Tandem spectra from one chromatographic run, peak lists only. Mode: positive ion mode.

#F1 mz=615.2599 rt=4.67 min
132.064|574
132.975|363
183.096|440
274.296|382
290.010|497
295.076|669
334.094|325
334.929|344
337.104|10000
338.111|3079
340.344|363
405.022|325
406.018|344
415.099|497
420.115|382
453.115|382
465.221|440
495.184|382
504.059|593
525.059|325
531.018|382
542.904|574
559.332|344
565.027|555
577.077|459
578.643|574
605.601|574
612.836|459

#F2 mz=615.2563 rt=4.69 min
136.895|392
206.969|484
246.080|507
258.089|484
300.299|599
301.146|461
333.173|461
335.187|438
337.057|806
337.107|10000
337.660|415
338.029|438
338.108|1567
339.087|369
340.419|415
358.124|415
371.035|461
371.935|438
413.063|484
431.110|461
439.334|438
463.510|599
479.519|1152
509.295|392
545.925|461
593.009|737
602.035|507
606.378|668

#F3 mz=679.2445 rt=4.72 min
99.077|253
190.134|362
337.104|6558
338.107|1195
365.136|10000
366.136|2458
367.138|648
420.028|311

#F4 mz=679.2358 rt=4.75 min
243.101|270
337.105|4355
338.020|204
338.106|1459
365.137|10000
366.136|2998
367.136|277
367.171|270
561.143|284
677.065|211

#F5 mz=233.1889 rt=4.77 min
190.974|1943
209.101|1655
211.934|1367
217.152|2805
233.186|10000

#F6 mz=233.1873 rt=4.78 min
161.133|7141
175.083|7854
197.003|7500
201.124|5714
215.018|8927
217.161|10000
217.840|6786
218.036|8214

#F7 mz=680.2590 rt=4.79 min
179.092|266
337.105|4478
338.109|748
353.288|241
365.136|10000
366.139|2920
367.140|537
368.142|241

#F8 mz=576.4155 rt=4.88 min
171.978|1553
203.063|1491
261.086|1677
262.115|1118
329.016|1925
337.108|2546
365.143|5467
390.179|1056
407.022|1242
407.065|1428
441.513|1367
446.045|1118
458.864|1305
473.140|1614
476.952|1118
477.196|1180
518.097|994
573.384|1553
576.417|10000

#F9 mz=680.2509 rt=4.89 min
337.104|4302
338.106|885
339.100|252
365.136|10000
366.138|3257
367.143|620

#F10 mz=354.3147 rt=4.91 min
76.008|1698
76.021|1510
76.999|2390
117.067|1510
118.069|1510
159.101|1195
233.078|1447
272.917|1698
313.286|3145
323.771|1887
331.304|10000
332.303|2515
332.659|1006
333.310|1195
335.292|1698
338.230|1257
349.310|1447
352.265|1195

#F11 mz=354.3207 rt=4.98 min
89.037|1190
103.060|740
104.062|643
121.065|900
123.039|804
127.105|933
145.096|515
147.083|1672
163.120|868
207.203|1093
223.110|547
225.200|579
226.275|579
270.088|1029
280.909|611
285.014|707
294.940|740
312.050|675
313.201|547
314.309|740
315.306|964
331.306|10000
332.307|3215
334.138|707
349.325|771
352.182|547
354.317|4309

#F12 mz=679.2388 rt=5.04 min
337.105|6851
338.104|839
365.135|10000
366.138|3052
367.143|718
677.479|639

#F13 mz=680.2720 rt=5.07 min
336.684|240
337.103|5415
338.100|533
365.136|10000
366.138|2161
367.142|630

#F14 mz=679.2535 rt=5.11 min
243.100|277
337.104|4341
338.108|922
351.246|225
365.064|208
365.136|10000
366.142|2086
367.148|236

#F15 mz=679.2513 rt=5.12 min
337.104|4236
338.106|1284
365.137|10000
366.137|1493
367.142|390

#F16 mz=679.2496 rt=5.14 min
337.103|3367
338.109|804
339.123|213
365.136|10000
366.137|2198
367.141|421

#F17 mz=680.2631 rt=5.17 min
337.104|3850
338.109|337
339.107|450
365.136|10000
366.137|2012
367.140|498

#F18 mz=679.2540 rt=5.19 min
337.103|4456
338.106|648
339.117|212
365.134|10000
366.141|1570
367.144|371

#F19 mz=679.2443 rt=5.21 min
337.105|3657
338.107|1185
339.103|365
365.135|10000
366.138|3401
367.146|336

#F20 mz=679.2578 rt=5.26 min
337.102|3977
338.111|1394
365.135|10000
366.142|2285
367.141|314
677.074|239
677.496|229

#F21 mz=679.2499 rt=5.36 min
337.104|5161
337.157|251
338.108|1416
339.107|237
365.072|237
365.136|10000
366.139|2896
367.137|256
530.490|320

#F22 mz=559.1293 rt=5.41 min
124.078|743
220.911|1250
267.997|642
283.022|709
293.163|912
293.204|946
297.092|980
321.836|777
325.996|642
337.096|1216
340.113|709
372.964|743
409.020|709
420.838|676
469.194|642
470.998|777
479.115|574
499.292|676
512.394|676
515.992|676
556.455|540
559.130|10000

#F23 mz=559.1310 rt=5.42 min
129.980|207
199.942|301
209.026|188
223.059|357
224.059|198
225.052|263
226.055|198
234.077|179
274.951|235
285.223|226
299.081|376
301.059|452
324.306|207
337.102|423
352.898|169
357.080|668
358.050|188
362.021|235
371.116|198
373.093|386
374.083|311
419.306|188
511.171|254
534.208|245
541.129|179
556.531|216
557.312|198
559.129|10000

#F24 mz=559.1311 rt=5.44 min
203.061|491
223.064|848
224.057|513
225.073|424
269.992|469
283.052|424
300.057|491
314.917|446
337.103|580
357.069|424
359.137|402
360.334|424
371.342|737
372.098|536
373.125|692
373.235|424
377.345|714
393.131|580
393.822|648
403.745|536
416.217|402
431.076|1027
447.114|491
480.951|558
495.735|536
509.957|424
543.132|714
559.131|10000

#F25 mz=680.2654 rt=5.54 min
337.103|5264
338.108|705
365.135|10000
366.137|2130
367.144|381

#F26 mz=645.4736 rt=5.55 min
120.991|649
157.118|1299
158.131|678
175.129|1780
193.139|1243
233.118|734
238.176|565
283.233|649
291.220|763
309.239|1215
331.272|678
333.157|565
334.849|847
337.040|565
337.103|10000
346.983|593
349.254|819
356.064|565
391.301|1243
425.271|565
511.166|649
523.378|593
581.140|621
584.396|1045
599.436|678
610.468|565
642.591|593
643.572|1187

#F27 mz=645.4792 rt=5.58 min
87.039|1471
87.070|790
99.075|790
101.090|1526
108.080|2452
115.071|2344
117.086|3623
137.006|518
137.106|1716
175.129|1444
269.242|599
273.188|1254
293.212|790
322.200|654
337.102|10000
373.075|572
373.306|681
391.304|1199
392.309|1254
410.276|735
483.033|627
535.474|545
545.380|817
586.945|599
599.448|627
642.774|654
643.582|1853
643.614|1389

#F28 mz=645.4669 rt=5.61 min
99.076|1219
101.087|995
108.082|2313
109.082|821
115.068|1393
117.066|696
117.085|2761
157.119|2537
159.134|597
166.126|895
175.128|2289
176.134|696
179.136|846
195.145|1965
215.166|572
233.178|746
238.933|622
291.217|647
301.024|597
307.076|572
337.102|10000
349.257|1194
365.122|771
425.310|1094
515.082|796
531.437|696
541.398|696
643.581|2986

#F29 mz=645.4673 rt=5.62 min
87.037|988
90.059|567
97.063|651
99.076|1008
108.078|1954
117.085|2101
137.104|1071
173.069|588
175.128|2247
204.149|1050
205.017|756
215.160|1030
221.137|651
233.173|1932
337.103|10000
340.739|567
349.255|546
361.219|567
367.273|945
377.221|609
381.329|567
391.303|1008
392.316|693
541.385|735
542.381|1135
592.387|778
643.459|651
643.625|630

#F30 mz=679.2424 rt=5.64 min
337.104|5386
338.105|1205
339.108|220
365.136|10000
366.140|2235
367.123|261
367.150|332

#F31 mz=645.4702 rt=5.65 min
87.037|1515
101.093|914
108.081|2089
117.086|3889
133.079|601
133.096|705
137.102|3264
157.122|992
166.122|1279
175.128|2350
176.138|601
233.178|2375
264.770|679
291.205|601
291.235|940
293.191|914
313.248|705
330.150|705
337.108|10000
365.144|1201
371.243|601
378.283|862
476.235|836
483.347|1515
542.397|783
586.065|992
603.070|627
643.587|705

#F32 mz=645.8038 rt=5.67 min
87.040|428
101.088|267
108.079|1069
115.070|688
117.087|1223
137.105|982
161.128|227
166.120|588
175.130|1564
176.135|588
204.148|381
233.172|715
291.216|220
291.232|234
309.277|260
332.109|207
337.057|274
337.105|10000
367.270|501
391.310|327
541.407|254
643.581|574

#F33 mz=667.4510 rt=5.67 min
99.076|970
108.079|769
117.085|1305
171.014|736
176.134|836
194.772|1305
233.124|1070
233.180|736
261.134|769
271.160|1305
282.280|1070
296.143|1037
299.064|703
337.077|1037
337.109|2710
338.102|1237
379.167|803
385.727|736
389.248|769
429.275|769
447.224|803
472.930|1037
608.393|1271
621.435|903
643.583|1338
644.597|1438
664.871|1472
667.453|10000

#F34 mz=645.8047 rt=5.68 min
87.042|394
99.076|453
101.028|243
108.077|637
115.069|629
117.086|1786
137.102|444
175.129|1819
177.109|218
205.146|235
215.142|344
233.171|696
276.153|235
291.213|302
292.220|285
309.231|243
311.152|235
337.102|10000
349.259|260
367.269|260
391.304|293
425.316|285
478.123|218
553.985|251
631.513|260
643.541|210
643.589|880
643.999|478

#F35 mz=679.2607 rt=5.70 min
337.105|5532
338.106|1061
365.135|10000
366.140|3169
367.139|345

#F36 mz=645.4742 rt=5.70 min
101.095|909
108.080|1193
115.070|1704
116.075|1080
117.087|5664
135.095|606
137.103|2102
157.107|663
157.121|1421
166.126|1004
171.001|1288
175.130|4565
204.153|682
233.173|1118
233.200|587
292.227|568
337.103|10000
338.102|1004
349.261|682
350.281|530
391.304|549
392.310|776
465.344|833
638.562|625
642.478|701
643.490|625
643.550|549
643.585|587

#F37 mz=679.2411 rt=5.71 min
337.104|5117
338.106|1226
365.135|10000
366.139|2800
367.145|458

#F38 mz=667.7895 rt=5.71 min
108.081|901
117.084|2081
131.068|870
146.118|901
175.129|1149
189.003|963
229.150|1025
231.166|931
272.165|901
277.151|870
284.260|994
291.197|901
293.138|870
305.866|1025
313.228|994
328.674|1025
337.109|963
339.326|931
351.124|1987
353.153|870
364.253|931
447.291|1335
607.689|901
621.433|1025
643.601|2050
644.590|963
665.985|901
667.790|10000

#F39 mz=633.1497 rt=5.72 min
108.084|745
116.073|583
158.078|463
158.152|463
171.063|483
175.127|463
185.113|845
195.145|503
218.002|503
239.081|463
255.234|543
281.074|483
289.168|483
293.199|644
301.150|865
309.278|483
311.178|543
337.098|1227
353.052|503
356.067|1348
357.058|945
371.084|785
373.104|1187
391.269|483
448.112|704
595.147|483
630.302|463
633.153|10000

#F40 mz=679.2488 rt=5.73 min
337.105|4895
338.107|979
365.135|10000
366.139|2499
367.140|276

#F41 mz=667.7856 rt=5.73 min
98.069|1623
108.082|2179
117.084|1453
119.044|1239
137.003|1325
137.104|2821
143.955|1368
166.123|1453
175.132|1411
199.127|1239
228.821|1368
247.827|1368
251.231|1325
271.160|1154
277.822|1496
291.213|1411
291.719|1666
323.124|1196
336.161|1496
337.097|1666
351.222|1239
357.118|1196
541.262|1196
563.390|1752
625.865|1239
643.582|2307
666.123|2265
667.790|10000

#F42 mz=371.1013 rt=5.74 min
75.019|579
101.053|630
147.113|504
149.055|2015
167.038|504
189.161|605
203.047|680
267.000|756
268.997|731
280.974|554
281.056|579
285.010|3074
290.176|529
295.287|756
299.055|706
302.045|579
303.028|907
318.736|529
322.744|756
330.107|957
352.188|554
355.069|10000
356.065|3174
357.059|1713
369.262|1133
369.292|1209
369.428|605
371.102|1637

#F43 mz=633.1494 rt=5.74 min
150.044|173
204.152|422
223.060|437
224.061|218
225.067|173
227.036|196
233.178|354
261.841|264
281.246|188
283.262|309
299.065|384
300.061|211
337.104|595
356.074|264
357.061|731
357.098|286
358.070|286
371.097|475
372.096|354
373.098|836
374.098|181
376.807|173
431.091|324
448.090|196
586.315|218
589.115|173
631.436|188
633.151|10000

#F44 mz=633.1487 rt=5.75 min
108.080|681
149.129|715
151.107|375
175.127|358
186.118|392
223.057|784
286.994|409
299.060|579
309.275|443
319.110|715
323.228|392
337.061|511
337.094|341
337.117|784
340.337|358
357.037|392
357.072|801
358.064|698
373.079|392
405.222|1295
431.084|409
447.296|443
486.327|409
494.982|392
540.188|409
570.059|511
571.475|426
633.150|10000

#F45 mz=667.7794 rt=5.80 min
99.072|1684
108.078|2220
117.085|2273
155.071|1123
166.129|936
175.131|3102
215.147|936
233.174|1230
235.158|775
251.811|829
273.186|882
290.161|1069
303.079|775
312.312|909
337.100|1256
351.208|1150
391.311|1069
545.368|1310
589.077|802
608.387|1150
643.523|1096
643.569|1042
643.619|936
664.410|909
664.579|989
664.956|1176
665.484|2353
667.789|10000

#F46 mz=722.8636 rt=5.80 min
99.074|1533
108.080|1000
115.070|1200
117.087|10000
157.119|1666
175.129|5933
176.135|2267
195.142|1133
197.115|1000
231.153|1067
233.172|5098
253.184|1033
262.193|1500
275.202|933
289.193|1000
291.212|2234
292.219|933
337.109|2000
338.105|933
379.241|967
416.916|967
449.815|1033
467.308|1067
483.324|933
506.965|933
663.458|933
679.449|1566
700.003|1067

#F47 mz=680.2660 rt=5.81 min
175.129|237
337.104|4807
338.105|861
365.135|10000
366.139|1608
367.142|261

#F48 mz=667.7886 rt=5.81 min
89.055|600
99.070|1160
117.085|1100
119.081|560
138.104|680
159.129|600
166.120|1281
175.127|1020
186.124|640
191.176|640
206.131|620
309.240|580
334.796|740
337.107|660
354.805|580
356.071|600
362.246|840
380.241|700
383.265|560
473.297|600
531.342|600
553.360|700
571.945|760
643.588|920
664.435|940
664.478|820
665.449|980
667.785|10000

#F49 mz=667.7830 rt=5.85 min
117.083|1305
155.105|593
161.083|573
166.122|553
171.015|929
175.133|1917
213.121|652
232.113|1008
262.207|830
267.168|593
291.222|929
337.102|1720
340.123|533
386.713|672
389.267|771
391.304|870
392.236|613
406.214|553
447.324|553
450.992|632
496.830|751
537.315|593
553.366|751
571.343|573
643.603|632
644.605|672
665.987|830
667.793|10000

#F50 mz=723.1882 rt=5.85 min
99.076|1617
101.090|1486
108.077|2971
115.071|5811
117.088|10000
118.088|1552
137.102|5015
139.103|1122
157.103|957
157.124|1353
175.131|6733
204.154|1320
207.140|2739
219.159|1023
233.174|1221
255.032|990
291.222|1486
337.106|3103
349.252|1320
367.280|1122
411.370|990
425.304|1056
470.652|1486
701.393|1056
701.504|1155
719.486|1188
719.858|1122
721.632|1089

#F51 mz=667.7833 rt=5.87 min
81.032|450
108.081|463
117.084|979
159.136|463
175.088|450
175.133|912
232.114|384
233.168|529
244.148|436
290.833|384
310.063|436
311.161|463
337.105|1230
365.142|397
387.230|463
391.109|410
409.263|410
431.080|542
495.825|450
545.507|423
577.778|490
610.542|410
643.585|490
644.588|754
664.440|423
665.801|781
666.195|384
667.790|10000

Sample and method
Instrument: maXis
Run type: blank
Data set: DrugMetabolism
Keywords: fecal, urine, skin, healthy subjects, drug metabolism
